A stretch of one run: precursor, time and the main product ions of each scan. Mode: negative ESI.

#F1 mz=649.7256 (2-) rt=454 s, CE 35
{"MZ": [178.2956, 186.0875, 187.0830, 243.1088, 279.0761, 300.1306, 357.1514, 373.1085, 393.1078, 445.1067, 458.1450, 458.6460, 493.1655, 493.6671, 559.1378, 566.1844, 584.1943, 616.1581], "i": [8, 8, 9, 11, 17, 22, 43, 8, 39, 22, 100, 17, 59, 11, 62, 11, 12, 7]}

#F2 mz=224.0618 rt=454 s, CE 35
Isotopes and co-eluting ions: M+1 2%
{"MZ": [42.0174, 58.9162, 79.9569, 96.9595, 147.0181, 150.9931, 151.0800, 163.9013, 165.0453, 190.9749, 192.8259, 224.0609], "i": [2, 1, 3, 100, 1, 1, 1, 1, 1, 1, 1, 4]}

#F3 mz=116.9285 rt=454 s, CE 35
{"MZ": [66.9986, 71.0498, 73.0290, 99.9252, 116.9279], "i": [1, 1, 6, 100, 58]}

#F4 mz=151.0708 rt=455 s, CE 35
{"MZ": [45.9670, 46.9199, 49.9025, 54.9986, 66.9987, 75.0049, 86.0508, 88.0665, 93.0339, 106.0770, 151.0703], "i": [4, 4, 3, 4, 3, 5, 40, 100, 4, 67, 8]}

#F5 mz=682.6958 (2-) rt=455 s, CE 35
{"MZ": [96.9598, 123.0448, 167.0346, 178.2924, 243.1091, 246.9912, 279.0768, 300.1310, 302.0778, 320.0885, 357.1520, 393.1083, 458.1455, 534.1503, 559.1377, 682.6937, 746.2333, 751.2672], "i": [4, 2, 10, 2, 2, 20, 3, 2, 2, 2, 7, 7, 3, 3, 4, 100, 3, 4]}

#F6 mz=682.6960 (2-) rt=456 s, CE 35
{"MZ": [96.9598, 123.0448, 149.6231, 167.0345, 243.1091, 246.9911, 247.9944, 279.0764, 357.1516, 358.1548, 393.1081, 394.1109, 458.6463, 534.6519, 560.1395, 747.2372, 751.2675, 752.2692], "i": [19, 12, 12, 51, 12, 100, 17, 15, 44, 13, 35, 18, 11, 12, 11, 11, 14, 14]}

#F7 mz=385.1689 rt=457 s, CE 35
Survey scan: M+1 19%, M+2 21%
{"MZ": [57.0342, 59.0134, 68.9953, 68.9973, 87.0083, 96.9595, 97.0656, 112.9850, 114.9588, 116.9282, 130.0346, 152.1478, 186.1210, 216.9889, 220.9238, 243.8779, 355.1567, 385.1671], "i": [4, 4, 9, 3, 5, 100, 3, 36, 3, 3, 3, 3, 3, 3, 3, 4, 5, 19]}

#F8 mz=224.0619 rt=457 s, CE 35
{"MZ": [61.9880, 68.9955, 79.9569, 95.9518, 96.9595, 224.0607], "i": [1, 1, 4, 1, 100, 4]}

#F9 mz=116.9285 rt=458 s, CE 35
{"MZ": [66.9985, 71.0498, 73.0290, 99.9252, 116.9279], "i": [2, 1, 5, 100, 59]}

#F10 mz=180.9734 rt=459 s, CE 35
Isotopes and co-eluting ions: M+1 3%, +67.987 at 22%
{"MZ": [44.9977, 49.0035, 65.9450, 66.9986, 68.9953, 73.0080, 90.9039, 92.9194, 92.9932, 94.9935, 96.9597, 104.9952, 108.9901, 112.9850, 132.9898, 136.9829, 161.1678, 180.9731], "i": [100, 25, 1, 3, 22, 2, 3, 11, 42, 2, 3, 3, 2, 5, 4, 20, 2, 2]}

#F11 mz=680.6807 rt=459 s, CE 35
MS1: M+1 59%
{"MZ": [96.9596, 98.0243, 99.0195, 123.0446, 156.0410, 163.0397, 166.0141, 167.0343, 169.0614, 213.0621, 246.9911, 279.0766, 280.0800, 300.1309, 320.0880, 445.1070, 565.8414, 680.6815], "i": [20, 3, 4, 9, 8, 6, 4, 22, 4, 4, 23, 100, 10, 5, 6, 14, 3, 5]}

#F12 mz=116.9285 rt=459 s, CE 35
{"MZ": [50.9479, 73.0291, 78.0213, 100.9254], "i": [2, 9, 2, 100]}

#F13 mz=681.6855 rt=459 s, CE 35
{"MZ": [96.9596, 123.0446, 156.0407, 163.0395, 165.0222, 167.0342, 169.0613, 186.0879, 213.0627, 246.9912, 247.9940, 279.0765, 280.0800, 300.1310, 302.0779, 320.0890, 445.1074, 446.1088], "i": [24, 16, 6, 7, 5, 33, 5, 4, 5, 43, 5, 100, 29, 9, 8, 6, 18, 5]}

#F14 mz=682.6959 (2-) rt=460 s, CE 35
{"MZ": [96.9598, 123.0448, 149.6179, 167.0345, 243.1094, 246.9912, 279.0766, 300.1307, 302.0780, 320.0886, 357.1518, 393.1083, 458.1455, 534.1503, 559.1378, 682.6934, 746.2327, 751.2672], "i": [3, 3, 2, 11, 2, 23, 5, 2, 2, 2, 8, 7, 3, 3, 3, 100, 4, 4]}

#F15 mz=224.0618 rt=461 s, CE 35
{"MZ": [68.9955, 79.9569, 91.9117, 96.9595, 97.9592, 224.0608], "i": [1, 4, 1, 100, 1, 3]}

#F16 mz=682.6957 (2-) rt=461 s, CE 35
{"MZ": [96.9597, 123.0447, 167.0344, 178.2914, 246.9910, 247.9939, 279.0762, 302.0772, 357.1515, 358.1543, 393.1083, 394.1107, 458.6459, 534.6516, 559.1371, 747.2353, 751.2664, 752.2697], "i": [15, 12, 49, 13, 100, 16, 13, 11, 40, 12, 28, 15, 12, 17, 12, 13, 13, 14]}

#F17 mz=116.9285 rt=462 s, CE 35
{"MZ": [66.9985, 73.0290, 99.9252, 116.9279], "i": [2, 5, 100, 55]}

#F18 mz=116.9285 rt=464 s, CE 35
{"MZ": [51.0022, 71.0499, 73.0291, 100.9254], "i": [2, 3, 8, 100]}

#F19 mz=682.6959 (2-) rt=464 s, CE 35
{"MZ": [96.9598, 123.0448, 167.0345, 178.2935, 243.1091, 246.9911, 279.0765, 300.1308, 302.0776, 320.0882, 357.1519, 393.1082, 458.1454, 534.1502, 559.1376, 682.6932, 746.2330, 751.2676], "i": [3, 2, 10, 3, 2, 24, 5, 2, 2, 2, 8, 7, 2, 3, 3, 100, 3, 4]}

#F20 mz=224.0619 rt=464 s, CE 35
{"MZ": [79.9569, 96.9595, 224.0611], "i": [5, 100, 3]}

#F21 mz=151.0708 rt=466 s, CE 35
{"MZ": [54.9986, 75.0051, 86.0508, 88.0665, 106.0770, 130.9946, 137.8455, 147.1623, 151.0701], "i": [6, 5, 45, 100, 70, 4, 4, 4, 10]}

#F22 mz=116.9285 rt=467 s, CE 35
{"MZ": [66.9985, 71.0498, 73.0290, 99.9252, 116.9279], "i": [2, 1, 5, 100, 60]}

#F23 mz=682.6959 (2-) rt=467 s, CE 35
{"MZ": [96.9597, 123.0446, 167.0344, 178.2988, 243.1091, 246.9910, 279.0765, 300.1305, 302.0775, 320.0883, 357.1516, 393.1082, 458.1447, 534.1497, 559.1378, 682.6931, 746.2330, 751.2666], "i": [4, 3, 12, 4, 2, 28, 6, 3, 2, 2, 10, 7, 3, 4, 2, 100, 3, 5]}

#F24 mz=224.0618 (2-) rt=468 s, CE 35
{"MZ": [79.9570, 96.9596, 178.2993, 196.8661, 224.0614, 351.1633, 352.1661], "i": [2, 100, 5, 2, 54, 7, 2]}

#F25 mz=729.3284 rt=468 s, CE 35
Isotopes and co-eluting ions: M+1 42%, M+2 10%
{"MZ": [74.0243, 79.9569, 96.9595, 410.2687, 508.2357, 729.3253], "i": [2, 2, 100, 1, 2, 7]}

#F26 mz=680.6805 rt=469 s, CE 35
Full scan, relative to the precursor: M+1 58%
{"MZ": [96.9596, 116.9281, 123.0445, 156.0410, 166.0138, 167.0344, 202.0505, 213.0625, 246.9912, 279.0767, 280.0801, 300.1312, 302.0786, 320.0883, 322.2268, 326.1112, 445.1077, 680.6800], "i": [26, 4, 11, 6, 4, 26, 3, 5, 29, 100, 11, 6, 6, 6, 3, 3, 17, 6]}

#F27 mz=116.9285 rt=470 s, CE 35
{"MZ": [66.9985, 73.0290, 99.9252, 116.9279], "i": [2, 5, 100, 62]}

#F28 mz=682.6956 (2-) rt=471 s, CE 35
{"MZ": [96.9597, 167.0344, 178.2999, 246.9910, 247.9944, 279.0763, 300.1305, 320.0884, 357.1516, 393.1081, 458.1457, 499.1288, 534.1500, 559.1373, 637.1733, 682.6928, 746.2322, 751.2660], "i": [3, 13, 5, 30, 2, 6, 3, 2, 9, 9, 2, 2, 5, 3, 4, 100, 3, 5]}

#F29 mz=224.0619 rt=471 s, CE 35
{"MZ": [71.9586, 79.9569, 94.0335, 96.9595, 224.0606], "i": [1, 5, 1, 100, 4]}

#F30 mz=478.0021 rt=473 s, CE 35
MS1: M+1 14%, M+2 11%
{"MZ": [79.9569, 112.9366, 143.9008, 178.2994], "i": [6, 100, 7, 2]}

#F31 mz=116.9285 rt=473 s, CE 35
{"MZ": [66.9984, 73.0290, 99.9252, 116.9279], "i": [1, 5, 100, 57]}

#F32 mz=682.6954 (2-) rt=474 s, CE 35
{"MZ": [96.9596, 123.0446, 167.0343, 178.2966, 243.1091, 246.9910, 279.0764, 300.1308, 302.0778, 357.1517, 393.1084, 458.1457, 534.1500, 534.6528, 559.1367, 682.6937, 746.2327, 751.2671], "i": [4, 3, 13, 6, 3, 31, 6, 2, 2, 10, 7, 2, 4, 2, 2, 100, 2, 5]}

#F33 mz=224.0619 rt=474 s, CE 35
{"MZ": [79.9569, 96.9595, 117.9984, 224.0608], "i": [4, 100, 1, 5]}

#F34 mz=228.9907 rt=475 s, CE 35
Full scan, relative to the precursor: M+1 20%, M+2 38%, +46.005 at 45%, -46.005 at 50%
{"MZ": [57.0342, 59.0134, 66.9986, 68.9953, 68.9976, 79.9570, 92.9952, 94.9937, 112.9850, 116.9949, 134.0367, 140.9949, 142.9919, 149.0602, 180.9887, 188.9968, 208.1603, 208.9840], "i": [3, 5, 2, 16, 3, 3, 100, 2, 12, 2, 7, 6, 22, 4, 4, 3, 1, 2]}

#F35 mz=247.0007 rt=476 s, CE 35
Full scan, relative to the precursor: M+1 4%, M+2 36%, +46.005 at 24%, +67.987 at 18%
{"MZ": [44.9979, 59.0134, 68.9953, 78.9587, 92.9952, 94.9944, 96.9596, 99.0048, 112.9851, 113.0013, 116.9279, 116.9953, 119.0109, 128.9951, 140.9952, 144.9909, 176.9973, 178.9918], "i": [4, 41, 24, 5, 100, 48, 10, 6, 7, 15, 19, 6, 4, 6, 7, 5, 18, 10]}

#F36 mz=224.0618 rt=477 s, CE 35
{"MZ": [79.9569, 95.9518, 96.9595, 224.0608], "i": [4, 1, 100, 2]}

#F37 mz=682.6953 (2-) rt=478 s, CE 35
{"MZ": [96.9596, 167.0343, 178.3000, 243.1090, 246.9909, 247.9938, 279.0763, 300.1309, 357.1516, 393.1079, 458.1454, 499.1302, 534.1492, 534.6516, 637.2284, 682.6931, 746.2332, 751.2668], "i": [3, 12, 4, 2, 33, 2, 7, 2, 10, 7, 2, 2, 5, 3, 2, 100, 2, 6]}

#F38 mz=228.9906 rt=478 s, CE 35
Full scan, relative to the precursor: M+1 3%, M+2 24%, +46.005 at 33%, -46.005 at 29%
{"MZ": [44.9977, 57.0342, 57.9754, 59.0134, 68.9953, 80.9953, 92.9952, 104.9950, 112.9850, 118.9920, 130.9918, 140.9950, 142.9918, 159.0073, 161.0015, 180.9888, 208.9837, 228.9897], "i": [1, 2, 1, 2, 12, 2, 100, 1, 5, 3, 1, 3, 18, 1, 1, 2, 2, 1]}

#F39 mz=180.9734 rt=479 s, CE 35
{"MZ": [44.9977, 49.0035, 53.0513, 59.0135, 66.9985, 68.9953, 90.9037, 92.9194, 92.9932, 94.9935, 104.9953, 105.9175, 112.9850, 116.9954, 132.9899, 136.9829, 140.9950, 147.9117], "i": [100, 25, 2, 2, 4, 30, 2, 14, 43, 3, 3, 2, 5, 2, 5, 17, 3, 2]}

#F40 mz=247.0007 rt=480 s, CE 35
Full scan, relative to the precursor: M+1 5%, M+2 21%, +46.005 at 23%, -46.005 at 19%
{"MZ": [44.9978, 59.0135, 62.9883, 68.9953, 78.9586, 92.9952, 94.9944, 96.9598, 111.0047, 112.9850, 113.0014, 116.9278, 116.9952, 128.9951, 140.9954, 144.9913, 176.9972, 178.9920], "i": [2, 2, 4, 19, 13, 100, 24, 3, 2, 6, 16, 8, 3, 3, 3, 3, 15, 6]}

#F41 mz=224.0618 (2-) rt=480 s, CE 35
{"MZ": [79.9567, 96.9593, 117.9984, 133.9053, 177.9021, 178.2922, 178.3019, 183.9897, 196.8651, 224.0604, 351.1614, 352.1644], "i": [2, 100, 1, 1, 1, 2, 1, 1, 1, 65, 8, 2]}

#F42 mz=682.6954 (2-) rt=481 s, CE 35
{"MZ": [96.9596, 167.0343, 178.2995, 243.1088, 246.9908, 247.9944, 279.0763, 302.0773, 357.1512, 393.1077, 445.1058, 450.1318, 499.1295, 534.1501, 534.6516, 682.6931, 746.2332, 751.2679], "i": [3, 16, 5, 3, 38, 2, 7, 2, 11, 8, 2, 2, 3, 6, 3, 100, 2, 7]}

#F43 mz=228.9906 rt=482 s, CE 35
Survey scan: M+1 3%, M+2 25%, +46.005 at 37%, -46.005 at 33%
{"MZ": [44.9978, 57.0342, 57.9754, 59.0134, 68.9953, 92.9952, 94.9935, 112.9849, 116.9952, 118.9921, 140.9949, 142.9918, 161.0015, 180.9888, 208.9834], "i": [1, 2, 1, 2, 12, 100, 2, 5, 1, 2, 4, 12, 1, 2, 3]}

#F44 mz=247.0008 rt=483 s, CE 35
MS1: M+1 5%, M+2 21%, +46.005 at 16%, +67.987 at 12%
{"MZ": [44.9978, 59.0135, 62.9885, 68.9953, 78.9587, 92.9952, 94.9945, 96.9596, 112.9849, 113.0014, 116.9279, 128.9951, 130.9917, 140.9952, 151.0020, 176.9972, 178.9920, 206.1260], "i": [5, 3, 3, 53, 4, 100, 11, 4, 18, 18, 10, 3, 2, 6, 2, 19, 5, 2]}

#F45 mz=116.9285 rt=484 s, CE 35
{"MZ": [66.9985, 71.0498, 73.0291, 99.9252, 116.9279], "i": [1, 1, 4, 100, 57]}

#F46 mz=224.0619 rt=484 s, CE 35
{"MZ": [79.9569, 96.9595, 224.0612], "i": [3, 100, 4]}

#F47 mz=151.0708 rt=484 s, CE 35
{"MZ": [54.9985, 58.9903, 75.0049, 86.0508, 88.0665, 90.9985, 106.0770, 107.0498, 151.0700], "i": [7, 4, 8, 42, 100, 8, 73, 7, 10]}

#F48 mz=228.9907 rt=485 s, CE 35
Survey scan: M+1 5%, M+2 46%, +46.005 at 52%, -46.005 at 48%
{"MZ": [44.9977, 57.0343, 58.9934, 59.0135, 59.0152, 60.0662, 68.9953, 73.0290, 92.9952, 112.9850, 118.9923, 140.9950, 142.9919, 150.1697, 161.0012, 180.9885, 208.9832], "i": [2, 3, 6, 4, 2, 2, 15, 2, 100, 10, 4, 7, 11, 2, 2, 2, 5]}

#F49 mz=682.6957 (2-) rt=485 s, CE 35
{"MZ": [96.9598, 123.0447, 149.6069, 149.6168, 149.6268, 149.6363, 167.0345, 246.9910, 247.9942, 279.0764, 300.1307, 357.1515, 393.1082, 534.1486, 534.6511, 682.6928, 746.2327, 751.2661], "i": [3, 3, 4, 6, 5, 3, 13, 36, 3, 7, 3, 11, 8, 6, 4, 100, 2, 7]}

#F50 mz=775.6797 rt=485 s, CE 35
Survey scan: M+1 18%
{"MZ": [72.0087, 126.9043, 359.8140, 574.7491, 604.7849], "i": [1, 100, 2, 2, 1]}

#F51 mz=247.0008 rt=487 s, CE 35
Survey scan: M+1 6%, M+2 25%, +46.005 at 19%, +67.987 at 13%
{"MZ": [68.9953, 78.9587, 87.0080, 92.9952, 94.9941, 96.9596, 99.0047, 111.0051, 112.9849, 113.0014, 116.9279, 116.9951, 118.9932, 128.9951, 140.9950, 176.9971, 178.9917, 206.9866], "i": [100, 3, 2, 64, 6, 4, 3, 3, 42, 8, 12, 3, 3, 4, 5, 10, 7, 3]}

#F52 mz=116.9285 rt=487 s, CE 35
{"MZ": [66.9985, 73.0290, 99.9252, 116.9279], "i": [2, 4, 100, 59]}

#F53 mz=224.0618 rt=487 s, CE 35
{"MZ": [79.9569, 96.9595, 224.0610], "i": [4, 100, 5]}

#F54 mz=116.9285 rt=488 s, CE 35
{"MZ": [43.9215, 65.9303, 71.0499, 73.0291, 100.9254], "i": [2, 2, 2, 8, 100]}

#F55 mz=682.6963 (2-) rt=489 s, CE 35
{"MZ": [96.9597, 123.0447, 167.0344, 178.2975, 243.1094, 246.9910, 247.9944, 279.0766, 300.1307, 320.0872, 357.1516, 393.1086, 534.1499, 534.6520, 614.3600, 682.6932, 751.2678, 752.2703], "i": [3, 2, 14, 10, 2, 41, 3, 7, 3, 2, 12, 7, 6, 3, 3, 100, 7, 3]}

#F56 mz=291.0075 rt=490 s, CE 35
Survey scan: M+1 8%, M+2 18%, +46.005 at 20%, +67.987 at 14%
{"MZ": [49.9711, 54.0371, 68.9955, 92.9951, 100.9331, 108.9903, 111.0050, 116.9951, 129.8816, 144.9896, 166.9917, 182.9867, 186.9979, 195.1034, 204.9886, 206.7726, 207.0042, 210.9811], "i": [4, 4, 6, 12, 15, 5, 6, 99, 4, 4, 94, 7, 100, 4, 6, 4, 26, 5]}

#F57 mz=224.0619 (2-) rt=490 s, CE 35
{"MZ": [79.9570, 96.9596, 117.9985, 155.9960, 178.2945, 183.9903, 196.8656, 224.0614, 351.1634, 352.1662], "i": [2, 100, 2, 1, 4, 2, 1, 64, 7, 2]}

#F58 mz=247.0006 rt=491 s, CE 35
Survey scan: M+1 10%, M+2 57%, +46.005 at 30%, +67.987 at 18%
{"MZ": [44.9978, 68.9953, 73.0080, 90.9984, 92.9952, 94.9942, 96.9595, 111.0048, 112.9849, 116.9280, 116.9952, 118.9931, 128.9953, 130.9919, 140.9950, 176.9974, 178.9917, 206.9864], "i": [7, 100, 12, 7, 86, 9, 21, 7, 40, 38, 9, 7, 9, 9, 15, 14, 30, 7]}

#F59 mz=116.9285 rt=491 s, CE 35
{"MZ": [66.9986, 73.0290, 99.9252, 116.9279], "i": [2, 3, 100, 55]}

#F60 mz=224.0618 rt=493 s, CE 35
{"MZ": [79.9569, 95.9516, 96.9595, 224.0611], "i": [5, 2, 100, 3]}

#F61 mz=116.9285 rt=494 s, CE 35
{"MZ": [66.9985, 73.0290, 99.9252, 116.9279], "i": [2, 4, 100, 58]}

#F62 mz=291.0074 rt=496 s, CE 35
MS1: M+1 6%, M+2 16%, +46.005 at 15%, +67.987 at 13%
{"MZ": [52.0625, 58.0375, 68.9954, 92.9952, 100.9330, 108.9903, 116.9951, 129.0974, 143.0101, 151.9476, 154.9923, 162.9987, 166.9917, 182.9870, 186.9980, 206.7614, 207.0042], "i": [4, 3, 4, 17, 14, 3, 100, 3, 3, 3, 5, 5, 100, 6, 90, 3, 23]}

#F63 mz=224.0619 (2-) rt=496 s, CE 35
{"MZ": [79.9569, 96.9597, 117.9987, 178.2960, 183.9902, 204.9904, 224.0614, 351.1633, 352.1664], "i": [2, 100, 2, 1, 2, 1, 61, 8, 1]}

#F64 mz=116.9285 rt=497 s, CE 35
{"MZ": [66.9985, 73.0290, 99.9253, 116.9279], "i": [2, 3, 100, 58]}

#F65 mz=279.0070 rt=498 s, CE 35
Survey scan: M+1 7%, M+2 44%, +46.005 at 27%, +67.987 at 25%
{"MZ": [68.9953, 79.9568, 92.9952, 94.9944, 96.9596, 104.9952, 108.9900, 112.9850, 116.9951, 120.9902, 125.0013, 127.0001, 128.9955, 132.9901, 140.9959, 145.0075, 170.9867, 209.0037], "i": [94, 6, 23, 29, 15, 28, 7, 71, 13, 7, 9, 7, 5, 8, 5, 100, 8, 7]}

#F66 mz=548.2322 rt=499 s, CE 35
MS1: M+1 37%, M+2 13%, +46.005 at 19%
{"MZ": [72.9927, 84.9382, 99.9254, 100.9331, 109.9333, 111.9490, 116.9279, 127.9438, 128.9279, 155.9387, 156.9227, 210.9567, 458.2338, 486.2307, 502.2252, 504.2411, 530.2206, 548.2303], "i": [21, 31, 3, 100, 8, 4, 16, 10, 41, 15, 60, 4, 5, 2, 9, 3, 3, 44]}

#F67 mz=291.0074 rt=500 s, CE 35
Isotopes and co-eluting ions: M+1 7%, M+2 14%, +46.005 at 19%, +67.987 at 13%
{"MZ": [68.9954, 92.9952, 100.9330, 108.9904, 111.0048, 116.9951, 117.9985, 143.0112, 154.9919, 162.9985, 164.9959, 166.9918, 182.9864, 186.9980, 196.8430, 207.0041, 230.9875, 291.0062], "i": [7, 13, 9, 4, 4, 83, 3, 3, 4, 4, 3, 89, 5, 100, 3, 26, 3, 3]}

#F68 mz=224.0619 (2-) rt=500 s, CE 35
{"MZ": [79.9570, 96.9596, 117.9986, 177.9028, 178.2926, 183.9905, 196.8658, 224.0614, 351.1635, 352.1663], "i": [2, 100, 2, 1, 2, 2, 1, 61, 7, 2]}

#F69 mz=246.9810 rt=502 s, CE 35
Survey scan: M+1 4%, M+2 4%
{"MZ": [68.9953, 90.9985, 92.9952, 96.9595, 112.9851, 116.9279, 118.9920, 128.9951, 130.9919, 140.9951, 178.9918, 180.9887, 246.9802], "i": [33, 1, 3, 2, 1, 3, 1, 2, 100, 2, 3, 2, 6]}

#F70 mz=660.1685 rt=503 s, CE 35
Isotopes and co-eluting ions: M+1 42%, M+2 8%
{"MZ": [66.8892, 73.8959, 82.9734, 117.0613, 150.9447, 171.9949, 309.3059, 360.2986, 404.9521, 426.3294, 496.1360, 498.1525, 510.1508, 511.1581, 525.1739, 526.1814, 570.1716, 571.1728], "i": [1, 1, 1, 1, 1, 1, 1, 1, 1, 1, 3, 2, 2, 30, 4, 15, 100, 2]}

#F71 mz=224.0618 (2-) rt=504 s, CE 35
{"MZ": [79.9570, 96.9597, 117.9986, 144.0531, 177.9026, 178.2937, 183.9903, 204.9896, 224.0614, 351.1635, 352.1671], "i": [2, 100, 1, 1, 1, 1, 1, 1, 62, 6, 2]}

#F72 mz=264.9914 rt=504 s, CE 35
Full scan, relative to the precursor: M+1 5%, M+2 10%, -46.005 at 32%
{"MZ": [68.9953, 112.9850, 128.9951, 130.9919, 156.9900], "i": [100, 58, 2, 6, 1]}

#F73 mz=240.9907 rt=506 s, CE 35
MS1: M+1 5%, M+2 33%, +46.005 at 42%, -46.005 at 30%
{"MZ": [62.9883, 68.9953, 68.9976, 79.9568, 92.9952, 104.9951, 108.9902, 116.9951, 128.9953, 132.9899, 137.0011, 142.9917, 152.9950, 154.9918, 179.1431, 180.9900, 192.9887, 220.9833], "i": [4, 23, 6, 5, 26, 31, 6, 20, 4, 5, 11, 11, 5, 100, 4, 5, 9, 16]}

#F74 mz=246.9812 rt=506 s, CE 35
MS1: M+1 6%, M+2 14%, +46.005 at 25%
{"MZ": [68.9953, 86.9882, 90.9985, 92.9952, 96.9595, 108.9904, 111.0048, 112.9852, 116.9279, 116.9953, 118.9925, 128.9951, 130.9919, 132.9898, 140.9951, 178.9919, 206.9867, 246.9800], "i": [34, 3, 4, 16, 8, 3, 4, 4, 16, 4, 3, 10, 100, 3, 16, 15, 5, 6]}

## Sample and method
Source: Homo sapiens
Acquired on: Thermo Orbitrap Fusion Lumos Tribrid
Preparation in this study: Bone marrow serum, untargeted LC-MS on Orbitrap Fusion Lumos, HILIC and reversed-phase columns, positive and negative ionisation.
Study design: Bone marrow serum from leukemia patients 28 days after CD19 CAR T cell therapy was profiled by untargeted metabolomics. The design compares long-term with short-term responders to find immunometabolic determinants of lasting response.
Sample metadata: treatment: CD19 CAR T cell therapy; material: bone marrow serum; time: day 28 after CAR T infusion; clinical group: leukemia, short-term responder to CD19 CAR T therapy; method: reversed-phase negative
Project: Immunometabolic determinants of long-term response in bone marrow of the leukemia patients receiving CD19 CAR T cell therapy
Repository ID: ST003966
